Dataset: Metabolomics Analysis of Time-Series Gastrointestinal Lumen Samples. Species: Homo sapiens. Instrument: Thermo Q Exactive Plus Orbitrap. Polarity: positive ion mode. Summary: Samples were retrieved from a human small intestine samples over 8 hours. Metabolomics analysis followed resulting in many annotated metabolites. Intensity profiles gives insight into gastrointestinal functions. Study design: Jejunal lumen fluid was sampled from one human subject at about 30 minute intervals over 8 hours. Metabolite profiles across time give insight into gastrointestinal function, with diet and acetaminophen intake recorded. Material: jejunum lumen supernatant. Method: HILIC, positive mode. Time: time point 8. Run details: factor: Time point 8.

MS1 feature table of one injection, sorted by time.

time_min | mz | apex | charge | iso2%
1.50 | 199.0968 | 3.6e5 | - | -
1.51 | 383.0916 | 2.5e6 | - | -
1.51 | 277.0860 | 2.1e6 | 1 | -
1.51 | 213.0764 | 1.7e6 | - | -
1.51 | 227.0918 | 1.6e6 | - | -
1.51 | 169.0975 | 1.2e6 | - | -
1.51 | 400.1182 | 1.1e6 | - | -
1.51 | 261.2180 | 1.0e6 | - | -
1.51 | 497.1012 | 7.4e5 | - | -
1.51 | 62.2622 | 7.4e5 | - | -
1.51 | 151.0631 | 6.5e5 | - | -
1.51 | 62.2633 | 4.7e5 | - | -
1.51 | 95.0493 | 4.6e5 | - | -
1.51 | 217.1073 | 4.2e5 | - | -
1.51 | 235.1179 | 4.1e5 | - | -
1.51 | 109.0525 | 4.0e5 | - | -
1.51 | 303.1347 | 3.7e5 | - | -
1.51 | 289.1190 | 3.4e5 | - | -
1.51 | 170.1542 | 3.4e5 | - | -
1.51 | 180.0659 | 3.1e5 | - | -
1.51 | 268.1185 | 2.9e5 | - | -
1.51 | 250.0386 | 2.7e5 | - | -
1.51 | 245.1027 | 1.6e6 | - | -
1.51 | 453.3696 | 1.3e6 | - | -
1.51 | 273.0548 | 1.3e6 | - | -
1.51 | 325.2495 | 6.5e5 | - | -
1.51 | 234.0762 | 4.4e5 | - | -
1.51 | 290.1606 | 4.4e5 | - | -
1.51 | 591.3191 | 4.0e5 | - | -
1.51 | 253.1342 | 2.6e5 | - | -
1.52 | 184.1337 | 2.6e6 | - | -
1.52 | 202.1442 | 1.8e6 | - | -
1.52 | 354.1556 | 1.0e6 | - | -
1.52 | 169.0863 | 9.0e5 | - | -
1.52 | 137.0601 | 7.9e5 | - | -
1.52 | 395.1344 | 6.0e5 | - | -
1.52 | 337.1289 | 5.6e5 | - | -
1.52 | 279.1347 | 5.4e5 | - | -
1.52 | 348.2753 | 5.3e5 | - | -
1.52 | 599.2869 | 4.8e5 | 1 | -
1.52 | 398.2911 | 4.7e5 | - | -
1.52 | 383.2436 | 4.3e5 | - | -
1.52 | 195.1135 | 4.3e5 | - | -
1.52 | 412.1615 | 3.2e5 | - | -
1.52 | 497.3485 | 2.9e5 | - | -
1.52 | 156.1387 | 2.8e5 | - | -
1.52 | 309.2067 | 2.7e5 | - | -
1.52 | 443.3014 | 2.7e5 | - | -
1.53 | 212.0925 | 1.4e6 | - | -
1.53 | 245.1391 | 1.0e6 | - | -
1.53 | 180.1023 | 6.7e5 | - | -
1.53 | 333.1452 | 6.0e5 | - | -
1.53 | 280.1760 | 4.4e5 | - | -
1.53 | 301.1191 | 4.1e5 | - | -
1.53 | 227.1280 | 3.7e5 | - | -
1.53 | 257.1506 | 3.4e5 | - | -
1.53 | 214.1442 | 3.3e5 | - | -
1.53 | 210.0768 | 2.7e5 | - | -
1.54 | 236.0923 | 7.6e5 | - | -
1.54 | 305.1868 | 4.7e5 | - | -
1.54 | 142.1230 | 2.4e6 | - | -
1.54 | 144.1022 | 2.0e6 | - | -
1.54 | 210.1108 | 1.3e6 | - | -
1.54 | 124.1124 | 1.2e6 | - | -
1.54 | 88.1123 | 9.2e5 | - | -
1.54 | 153.0914 | 7.8e5 | - | -
1.54 | 303.1711 | 6.6e5 | - | -
1.54 | 152.1074 | 6.4e5 | - | -
1.54 | 107.0858 | 6.4e5 | - | -
1.54 | 125.0964 | 5.9e5 | - | -
1.54 | 126.0916 | 5.0e5 | - | -
1.54 | 135.0807 | 2.7e5 | - | -
1.55 | 77.0388 | 1.6e6 | - | -
1.55 | 102.1280 | 1.4e6 | - | -
1.55 | 299.1398 | 1.3e6 | 1 | -
1.55 | 195.0881 | 3.4e5 | - | -
1.56 | 60.0447 | 9.7e5 | 1 | -
1.56 | 245.0885 | 5.2e5 | - | -
1.56 | 397.3071 | 4.6e5 | 1 | -
1.56 | 154.0973 | 3.0e5 | - | -
1.57 | 97.0398 | 5.0e5 | - | -
1.57 | 86.0602 | 9.3e5 | - | -
1.57 | 214.1090 | 2.6e5 | - | -
1.58 | 60.0447 | 1.2e6 | 1 | -
1.58 | 513.3406 | 2.8e5 | 1 | -
1.59 | 135.1018 | 6.4e5 | - | -
1.59 | 101.0793 | 5.9e5 | - | -
1.59 | 468.2827 | 5.3e5 | 1 | -
1.60 | 61.0399 | 5.4e5 | - | -
1.62 | 214.0304 | 5.3e5 | 1 | -
1.63 | 74.0966 | 1.9e6 | - | -
1.63 | 162.1128 | 2.6e5 | - | -
1.63 | 181.0975 | 5.0e5 | - | -
1.63 | 118.0865 | 4.5e5 | - | -
1.63 | 299.0679 | 2.7e5 | - | -
1.63 | 424.1977 | 2.6e5 | - | -
1.64 | 181.0725 | 7.2e5 | - | -
1.64 | 214.0353 | 3.9e5 | - | -
1.65 | 141.0007 | 2.4e6 | - | -
1.65 | 118.0655 | 2.2e6 | - | -
